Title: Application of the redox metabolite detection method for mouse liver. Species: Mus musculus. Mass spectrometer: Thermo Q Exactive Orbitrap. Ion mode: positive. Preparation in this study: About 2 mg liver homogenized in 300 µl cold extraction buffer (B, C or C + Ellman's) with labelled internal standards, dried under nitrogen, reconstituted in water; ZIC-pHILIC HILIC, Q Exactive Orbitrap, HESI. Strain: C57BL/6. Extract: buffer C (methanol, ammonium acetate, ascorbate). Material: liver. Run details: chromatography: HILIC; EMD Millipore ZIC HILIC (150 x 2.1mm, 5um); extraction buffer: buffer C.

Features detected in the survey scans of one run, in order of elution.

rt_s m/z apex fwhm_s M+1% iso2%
570 175.108 1.4e5 16 - -
570 323.145 1.2e5 16 - -
570 731.277 1.0e5 10 - -
570 204.134 9.9e4 10 - -
570 358.106 3.8e4 13 - -
570 206.067 3.2e4 10 - -
571 162.022 3.2e5 16 - -
571 653.121 2.7e5 13 36 -
571 288.119 2.4e5 18 - -
571 245.059 2.1e5 15 16 -
571 380.112 2.0e5 12 - -
571 346.037 1.7e5 16 - -
571 142.032 1.4e5 15 - -
571 386.068 1.3e5 16 - -
571 290.080 1.3e5 16 - -
571 475.127 1.0e5 13 - -
571 219.097 9.6e4 25 - -
571 364.010 5.6e4 7 - -
571 146.081 5.1e4 21 - -
571 111.055 4.5e4 6 - -
571 215.048 4.1e4 10 - -
571 121.040 3.5e4 15 - -
571 158.081 3.0e4 7 - -
571 806.568 3.0e4 13 - -
573 291.064 2.2e5 12 - -
573 74.098 2.0e5 13 - -
573 77.022 1.3e5 18 - -
573 330.052 8.9e4 16 - -
573 116.016 8.4e4 15 - -
573 347.155 6.7e4 13 - -
573 501.142 6.1e4 9 - -
573 128.071 5.4e4 45 - -
573 301.187 5.0e4 10 - -
573 70.794 4.9e4 7 - -
573 131.082 4.0e4 12 - -
573 294.227 3.8e4 27 - -
573 158.118 3.6e4 10 - -
573 220.178 3.4e4 13 - -
574 308.115 2.9e5 16 - -
574 86.060 2.9e5 15 - -
574 519.179 1.7e5 16 - -
574 384.115 1.3e5 13 - -
574 347.101 1.0e5 19 - -
574 366.144 9.2e4 10 - -
574 272.035 8.7e4 9 - -
574 173.092 8.2e4 22 - -
574 353.058 5.9e4 16 - -
574 137.046 5.4e4 18 - -
574 677.134 4.0e4 9 - -
574 117.139 3.8e4 13 - -
574 239.102 3.3e4 12 - -
574 237.170 2.4e4 18 - -
576 308.233 1.9e5 15 - -
576 146.165 1.8e5 30 - -
576 276.119 1.6e5 13 - -
576 228.196 1.2e5 45 - -
576 252.107 1.1e5 12 - -
576 198.089 1.0e5 13 - -
576 681.119 1.0e5 16 - -
576 675.105 9.7e4 13 - -
576 175.071 9.6e4 13 - -
576 759.572 7.3e4 32 - -
576 309.113 7.3e4 13 - -
576 782.568 6.2e4 22 - -
576 444.332 6.1e4 41 - -
576 684.202 5.2e4 32 - -
576 183.149 4.3e4 15 - -
576 208.191 3.2e4 12 - -
576 151.112 2.7e4 12 - -
577 87.044 2.9e5 13 - -
577 332.145 1.1e5 13 - -
577 85.048 5.9e4 10 - -
577 368.029 4.3e4 8 - -
577 113.000 3.9e4 12 - -
579 250.086 6.2e4 278 - -
579 477.114 4.7e4 6 - -
579 556.442 3.1e4 12 - -
579 166.107 3.0e4 12 - -
580 148.067 1.3e5 15 - -
580 227.114 1.2e5 16 - -
580 493.091 1.2e5 8 - -
580 148.056 1.2e5 9 - -
580 523.147 9.7e4 12 - -
580 374.037 9.6e4 13 - -
580 458.030 9.3e4 9 - -
580 464.047 9.0e4 6 - -
580 545.130 8.7e4 8 - -
580 278.123 8.2e4 16 - -
580 156.964 8.1e4 12 - -
580 888.814 7.2e4 18 - -
580 245.113 4.3e4 13 - -
580 101.060 4.3e4 46 - -
580 248.112 3.9e4 13 - -
580 148.108 3.9e4 9 - -
580 204.042 3.5e4 11 - -
580 148.025 3.5e4 6 - -
580 220.182 2.9e4 8 - -
582 470.144 2.4e5 15 22 -
582 154.074 2.0e5 12 - -
582 562.096 1.6e5 8 - -
